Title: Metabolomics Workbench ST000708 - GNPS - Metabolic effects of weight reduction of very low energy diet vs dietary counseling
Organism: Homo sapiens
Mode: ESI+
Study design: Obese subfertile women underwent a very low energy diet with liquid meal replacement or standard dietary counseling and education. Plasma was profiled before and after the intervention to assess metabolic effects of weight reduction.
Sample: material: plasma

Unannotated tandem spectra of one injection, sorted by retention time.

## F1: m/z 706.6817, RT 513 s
very strong, 60-100% | 706.6796
medium, 5-25% | 59.0619, 689.6074, 489.3921, 591.5256
weak, 0-5% | 629.5468, 426.3944, 305.2833, 519.4380, 435.2459, 688.7089, 629.5255, 607.6113, 491.3954, 489.3713, 671.5215, 662.4888, 602.8560

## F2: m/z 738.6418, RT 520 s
very strong, 60-100% | 738.6361, 619.5073
medium, 5-25% | 88.1126, 580.5413, 703.5636
weak, 0-5% | 736.3083, 433.2874, 563.4402, 703.5918, 651.5202, 637.6080, 685.5694, 299.1590, 297.1468, 601.4829, 596.7637, 353.2069, 180.0026

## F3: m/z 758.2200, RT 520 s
very strong, 60-100% | 758.2195
medium, 5-25% | 281.0497, 503.1061, 429.0862, 341.0150
weak, 0-5% | 415.0354, 355.0671, 221.0823, 184.0710, 147.0652, 207.0319, 326.9622, 755.8188, 295.1031, 266.9984, 741.1893

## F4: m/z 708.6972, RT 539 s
very strong, 60-100% | 708.6959
medium, 5-25% | 409.3330, 435.3448, 603.5284, 575.5049, 59.0627, 411.3473, 632.6308
weak, 0-5% | 673.6133, 547.4639, 493.4399, 621.5160, 521.4434, 463.3774, 593.5142, 673.6724, 491.4078, 673.5715

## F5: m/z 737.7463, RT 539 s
very strong, 60-100% | 737.7476
strong, 25-60% | 702.5779
medium, 5-25% | 88.1122, 632.6309, 579.5334, 720.5192, 684.5763, 432.2798
weak, 0-5% | 179.0033, 431.2787, 720.5992, 264.2717, 720.5635, 179.9993, 434.2630, 650.6348, 702.6990, 447.2666

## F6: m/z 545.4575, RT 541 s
very strong, 60-100% | 545.4557
medium, 5-25% | 275.1614, 219.0997
weak, 0-5% | 233.1539, 247.1652, 293.1717, 527.4528, 191.1073, 229.1595, 257.1513, 215.1423, 517.4675, 217.1177, 205.1496, 359.1670, 177.0922, 237.1048, 168.0042

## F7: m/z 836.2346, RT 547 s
very strong, 60-100% | 836.2364
medium, 5-25% | 602.5193, 357.0680
weak, 0-5% | 356.0660, 281.0507, 602.5506, 358.0685, 223.0816, 818.6732, 651.5180, 283.0446, 549.4622, 521.4472, 221.0831, 419.0325, 651.5584, 581.1224, 521.4311

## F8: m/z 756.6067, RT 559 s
very strong, 60-100% | 756.6055
strong, 25-60% | 696.5825
medium, 5-25% | 337.2390
weak, 0-5% | 355.2498, 184.0718, 636.5193, 360.3629, 100.1119, 397.3063, 397.2892

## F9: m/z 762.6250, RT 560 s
very strong, 60-100% | 680.6223, 465.3947
strong, 25-60% | 545.4553, 463.3790, 519.4393, 491.4084, 547.4741, 601.5224
medium, 5-25% | 517.4202, 575.5067, 573.4903, 745.6283, 467.4064, 489.3988, 184.0720, 493.4287, 702.6031
weak, 0-5% | 760.2004

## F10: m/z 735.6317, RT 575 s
very strong, 60-100% | 679.5665, 735.6368
strong, 25-60% | 623.4971
medium, 5-25% | 409.2672, 623.5226, 567.4717, 297.1469, 623.5483, 353.2106, 241.0852, 610.2390, 679.6047, 367.2585, 567.4481, 609.2631
weak, 0-5% | 567.4190, 409.2864, 610.2668

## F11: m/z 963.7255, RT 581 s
very strong, 60-100% | 963.7269
medium, 5-25% | 655.4902, 291.2320
weak, 0-5% | 347.2576, 329.2454

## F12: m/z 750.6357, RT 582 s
very strong, 60-100% | 750.6386, 527.4417
strong, 25-60% | 471.3898, 677.5505
medium, 5-25% | 88.1121, 621.4662, 733.5974, 732.6981, 483.4518, 733.6374, 435.3373, 219.0974
weak, 0-5% | 732.7166, 715.6547, 390.2938, 621.4921, 715.5986, 702.7292

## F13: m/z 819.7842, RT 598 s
very strong, 60-100% | 522.4588, 602.5212, 520.4433
strong, 25-60% | 521.4558, 546.4588, 574.4896, 519.4401, 548.4751, 576.5057, 802.6993, 601.5165, 545.4554
medium, 5-25% | 524.4745, 547.4704, 573.4847, 575.5015, 550.4901, 604.5330

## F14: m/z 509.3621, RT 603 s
very strong, 60-100% | 509.3571
strong, 25-60% | 197.0816
medium, 5-25% | 235.0887, 344.9762, 135.0836
weak, 0-5% | 235.1233, 95.0809

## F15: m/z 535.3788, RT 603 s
very strong, 60-100% | 535.3764
medium, 5-25% | 197.0806, 475.2963, 419.2231, 145.0979
weak, 0-5% | 175.1444, 363.1833, 271.2061, 265.2584, 231.1011, 215.1834, 263.1283, 123.1200, 159.1148, 149.1289, 135.1059, 517.3805, 251.0444

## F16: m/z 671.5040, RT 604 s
very strong, 60-100% | 671.4948
strong, 25-60% | 197.0807
medium, 5-25% | 653.4766
weak, 0-5% | 237.1089, 201.1476

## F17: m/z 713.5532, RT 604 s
very strong, 60-100% | 713.5450
medium, 5-25% | 197.0800
weak, 0-5% | 440.3869, 237.1175, 95.0905, 577.4291, 123.1186

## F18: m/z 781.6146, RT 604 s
very strong, 60-100% | 781.6165
strong, 25-60% | 552.4993
medium, 5-25% | 551.5073, 197.0802, 524.4741, 538.4884, 508.4339, 507.4262, 479.4074, 508.4526, 313.2762
weak, 0-5% | 536.4544, 203.1835, 523.4579, 521.4416, 507.4650, 163.1504, 476.3344

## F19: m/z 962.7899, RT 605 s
very strong, 60-100% | 962.8035
strong, 25-60% | 877.7155, 902.7258
medium, 5-25% | 945.8397, 927.7747, 902.7955
weak, 0-5% | 904.7197, 877.6824, 927.7949, 100.1098, 902.6725, 100.1169

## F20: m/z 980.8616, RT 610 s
very strong, 60-100% | 980.8540, 963.7283
medium, 5-25% | 102.1274, 963.7957
weak, 0-5% | 291.2357, 281.0573, 945.7869, 347.2582, 826.6940, 945.8135, 100.1109, 963.6795, 657.4946, 291.2224, 927.8115, 920.6725, 655.4749, 655.5183

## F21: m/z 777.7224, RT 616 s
very strong, 60-100% | 520.4426, 777.7186
strong, 25-60% | 519.4459
medium, 5-25% | 519.4266, 494.4300
weak, 0-5% | 717.5081, 240.2768, 578.5276, 575.5049, 742.7333, 760.7061, 177.1099, 538.5246, 504.3970, 241.2724

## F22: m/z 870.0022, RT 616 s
very strong, 60-100% | 869.7391
medium, 5-25% | 869.9050, 869.6719, 869.7875, 869.8197
weak, 0-5% | 869.8572

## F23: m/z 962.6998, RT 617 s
very strong, 60-100% | 962.7089
strong, 25-60% | 877.7274, 904.7493
weak, 0-5% | 880.7368, 945.8189, 918.7275, 927.8040, 877.7972, 903.7582, 927.7579, 945.8554, 706.5654

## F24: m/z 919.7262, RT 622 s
very strong, 60-100% | 88.1126, 919.7170
medium, 5-25% | 89.1153, 853.7237
weak, 0-5% | 916.8995

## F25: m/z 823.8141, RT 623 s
very strong, 60-100% | 550.4902, 524.4748, 578.5217
strong, 25-60% | 549.4872, 523.4721, 552.5059, 577.5184
medium, 5-25% | 551.5022, 522.4595, 606.5522, 521.4547
weak, 0-5% | 806.7335, 580.5356, 605.5504, 821.1284, 239.2357, 265.2516, 211.2050

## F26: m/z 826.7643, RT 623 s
very strong, 60-100% | 826.7670
medium, 5-25% | 552.4965, 551.4887, 553.5050, 526.4777, 550.4925, 580.5273, 524.4742, 525.4764, 581.5355, 523.4632
weak, 0-5% | 527.4872, 579.5243, 578.5159, 554.5096, 555.5238, 578.5372, 549.4975

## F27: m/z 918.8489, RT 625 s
very strong, 60-100% | 918.8466
strong, 25-60% | 614.8961, 613.8911, 88.1131
weak, 0-5% | 612.8840, 615.9067, 915.9300

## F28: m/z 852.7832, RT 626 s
very strong, 60-100% | 852.7832
medium, 5-25% | 578.5139, 579.5183, 577.5096, 553.5067, 552.4969, 554.5106, 551.4918, 576.5073
weak, 0-5% | 580.5293, 555.5244, 550.4906, 607.5555, 581.5311, 549.4780, 606.5455, 835.7656, 605.5516

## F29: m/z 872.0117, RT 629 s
very strong, 60-100% | 527.4815, 853.7848, 599.5041, 577.5093
strong, 25-60% | 573.4885, 617.5565

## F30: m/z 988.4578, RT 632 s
very strong, 60-100% | 906.7604
medium, 5-25% | 88.1122, 830.7445, 930.7422
weak, 0-5% | 689.6215, 830.7076, 986.7832, 903.7283, 893.5117, 715.6410, 928.7551, 905.7465

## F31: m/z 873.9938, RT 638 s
very strong, 60-100% | 576.5177
strong, 25-60% | 588.5352, 601.5130, 600.4957, 829.7651
medium, 5-25% | 575.4975, 856.7598

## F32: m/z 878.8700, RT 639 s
very strong, 60-100% | 579.5237, 578.5209, 605.5403
strong, 25-60% | 604.5370, 577.5146
medium, 5-25% | 576.5067, 581.5397, 603.5333, 580.5366, 861.7787, 575.5030
weak, 0-5% | 607.5549, 606.5524, 876.0062, 265.2519, 266.2553, 843.7688, 239.2358

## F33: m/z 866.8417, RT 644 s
very strong, 60-100% | 593.5398, 567.5261, 566.5212, 579.5249, 565.5100, 578.5208, 592.5378
strong, 25-60% | 564.5076
medium, 5-25% | 607.5554, 591.5351, 577.5152, 551.5007, 581.5402, 552.5056, 606.5575, 580.5361, 553.5085, 563.5041

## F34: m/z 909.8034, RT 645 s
very strong, 60-100% | 909.7923
medium, 5-25% | 652.5392, 626.5201, 624.5043, 651.5322, 625.5190
weak, 0-5% | 623.5002, 892.7882, 339.2872, 628.5295, 337.2748, 340.2919, 266.2839

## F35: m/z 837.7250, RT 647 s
very strong, 60-100% | 837.7306
medium, 5-25% | 563.5300, 564.5333, 539.5286, 562.5280, 540.5281, 538.5259, 566.5437, 820.7753, 578.5196, 537.5208, 577.5069
weak, 0-5% | 565.5377, 591.5613, 592.5683, 552.5055, 537.5034, 576.4941

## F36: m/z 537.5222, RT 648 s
very strong, 60-100% | 537.5192
weak, 0-5% | 71.0859, 282.0569, 85.1024

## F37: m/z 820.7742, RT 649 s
very strong, 60-100% | 563.5006
strong, 25-60% | 820.7663, 577.5125, 549.4832
medium, 5-25% | 551.4927, 549.5142
weak, 0-5% | 575.5236, 547.5062, 535.4624, 521.4665, 537.4811, 785.6436, 743.6275, 240.2616, 240.2888, 226.2490, 265.2545, 221.0437

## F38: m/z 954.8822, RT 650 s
very strong, 60-100% | 653.5472, 937.8142
strong, 25-60% | 633.5762, 607.5648, 655.5599, 605.5506
medium, 5-25% | 627.5300, 681.5792, 341.3026, 287.2371, 625.5157, 579.5279, 313.2519, 269.2242
weak, 0-5% | 203.1786, 315.2691, 367.3201, 951.8074

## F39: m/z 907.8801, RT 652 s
very strong, 60-100% | 606.5480, 607.5569, 605.5424, 608.5601
strong, 25-60% | 604.5377
medium, 5-25% | 578.5201, 609.5716, 634.5792, 610.5741, 633.5736, 603.5328, 890.8179, 577.5146
weak, 0-5% | 579.5252, 580.5333, 904.9466, 632.5738

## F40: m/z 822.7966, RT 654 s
very strong, 60-100% | 549.5177
strong, 25-60% | 523.4906, 563.5376, 577.5192
medium, 5-25% | 551.5311, 537.5263, 577.5569, 805.7697, 805.7972, 551.4972, 565.5409
weak, 0-5% | 551.4783, 563.4984, 591.5729, 535.4997, 521.4949, 535.4624, 521.4510

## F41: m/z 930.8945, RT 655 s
very strong, 60-100% | 631.5643, 633.5795
strong, 25-60% | 601.5173, 629.5499, 603.5331
medium, 5-25% | 913.8188, 605.5488, 657.5797, 607.5641
weak, 0-5% | 575.5018, 895.8112, 577.5192, 659.5952, 927.8765, 579.5307, 573.4888, 263.2365, 289.2530

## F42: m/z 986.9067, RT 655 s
very strong, 60-100% | 986.8970
medium, 5-25% | 926.7476, 701.5466
weak, 0-5% | 969.8489, 604.5210, 689.6348, 603.5383, 601.5128, 866.8257, 137.0722, 100.1116, 688.6096, 729.5826, 687.6358, 686.6073, 872.7970, 602.5135, 983.6147

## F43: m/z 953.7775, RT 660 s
very strong, 60-100% | 953.7654, 871.7673, 868.7772
weak, 0-5% | 871.8192, 846.5571, 876.6282, 917.7563, 918.8234, 622.2603, 894.7044, 864.5379, 888.6375, 846.6093, 846.5264, 603.5458, 601.5259

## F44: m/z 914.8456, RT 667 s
very strong, 60-100% | 914.8403
strong, 25-60% | 565.5504, 897.8221
medium, 5-25% | 613.5545, 641.5839, 629.5396, 655.5553, 657.5707, 615.5681, 628.5308, 627.5269
weak, 0-5% | 563.5381, 656.5637, 591.5693, 610.8691, 611.8802, 315.2643, 612.8949

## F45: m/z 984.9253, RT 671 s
very strong, 60-100% | 687.6263, 685.6104
strong, 25-60% | 601.5167, 967.8654, 599.5035
medium, 5-25% | 683.5945, 661.6119, 603.5298, 711.6262
weak, 0-5% | 689.6436, 627.5309, 575.4977, 949.8515, 579.5309, 629.5498

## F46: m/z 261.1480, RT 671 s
very strong, 60-100% | 98.9752
strong, 25-60% | 159.0311
medium, 5-25% | 242.9723, 160.0323, 158.9950, 99.9819, 201.0618, 140.9692, 141.0029, 220.0873, 139.9968, 200.0623, 160.0021, 141.0091, 201.0208, 142.0339, 141.0351, 242.9884

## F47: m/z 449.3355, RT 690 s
very strong, 60-100% | 449.3389
strong, 25-60% | 59.0628
weak, 0-5% | 388.9645, 414.3128, 345.0133, 389.0703, 367.1061, 284.0490, 414.2842, 389.0160, 344.9762, 323.1496, 201.1504, 102.1306, 379.9263, 59.0847, 367.1467, 307.0424

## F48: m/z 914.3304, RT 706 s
very strong, 60-100% | 914.3204
strong, 25-60% | 610.8699
medium, 5-25% | 609.8655, 611.8779, 612.8874, 613.8879
weak, 0-5% | 608.8493, 829.7150, 612.9245

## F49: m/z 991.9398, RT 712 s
very strong, 60-100% | 991.9440
medium, 5-25% | 690.6456, 692.6604, 606.5519, 605.5487, 689.6418, 691.6572
weak, 0-5% | 718.6762, 578.5214, 717.6696, 664.6291, 577.5182, 662.6157, 580.5345, 634.5846, 988.7818, 579.5325, 663.6240

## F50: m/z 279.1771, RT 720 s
very strong, 60-100% | 98.9758, 159.0322
strong, 25-60% | 158.9959, 149.0228
medium, 5-25% | 201.0460, 219.0535, 219.0892
weak, 0-5% | 205.0856, 219.0166, 54.9883, 158.0128, 173.0518, 121.0282, 88.1132, 177.0417

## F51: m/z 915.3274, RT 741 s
very strong, 60-100% | 915.3318
strong, 25-60% | 611.8762, 610.8712
medium, 5-25% | 612.8835, 613.8912
weak, 0-5% | 609.8584, 609.8844, 912.4142

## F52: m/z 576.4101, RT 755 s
very strong, 60-100% | 576.4120
medium, 5-25% | 559.3777, 516.1942, 277.2160
weak, 0-5% | 447.2530, 102.1285, 233.1861, 447.2790, 133.0846, 516.2713, 177.1120, 413.2956, 89.0618, 165.0864, 235.1280, 303.2241, 250.9364, 185.0826

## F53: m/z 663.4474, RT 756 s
very strong, 60-100% | 663.4517
strong, 25-60% | 495.2651, 607.3909
medium, 5-25% | 551.3292, 576.4076, 439.2042, 562.3904, 562.4102
weak, 0-5% | 102.1285, 603.2358, 542.9263, 413.2626, 383.1459, 646.5132, 88.1121, 319.1891, 618.1605, 525.8966

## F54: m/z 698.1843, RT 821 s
very strong, 60-100% | 638.1555
strong, 25-60% | 698.1783
medium, 5-25% | 594.1681, 521.1377
weak, 0-5% | 579.1332, 656.1683, 498.1427

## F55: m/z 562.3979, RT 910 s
very strong, 60-100% | 562.4006
strong, 25-60% | 88.1126

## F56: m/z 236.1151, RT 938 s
very strong, 60-100% | 159.0648, 236.1117
medium, 5-25% | 158.0141, 98.9756, 218.0707, 113.0617, 194.0909, 180.1071
weak, 0-5% | 219.0830, 152.0396, 74.9314, 117.0542, 219.1351, 194.1228, 219.1104, 99.0491, 180.1368, 134.9848

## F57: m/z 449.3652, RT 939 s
very strong, 60-100% | 59.0628
weak, 0-5% | 447.8565, 367.1515, 389.2004, 389.0604, 366.2433, 102.1282, 350.3349, 345.2338

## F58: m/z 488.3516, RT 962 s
very strong, 60-100% | 488.3552
strong, 25-60% | 471.3302
medium, 5-25% | 359.2061, 277.2156
weak, 0-5% | 233.1894, 121.0652, 133.0854, 89.0611, 88.1102, 165.0927, 177.1107

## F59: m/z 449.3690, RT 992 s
very strong, 60-100% | 59.0630

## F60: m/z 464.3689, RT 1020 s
very strong, 60-100% | 464.3740, 74.0980
strong, 25-60% | 447.1179, 343.0142
medium, 5-25% | 431.0882, 88.1128, 147.0715, 341.0110
weak, 0-5% | 207.0330, 429.0843, 342.0267, 149.0232, 223.0690, 381.2134, 447.3452, 431.0702, 429.1130, 342.0079
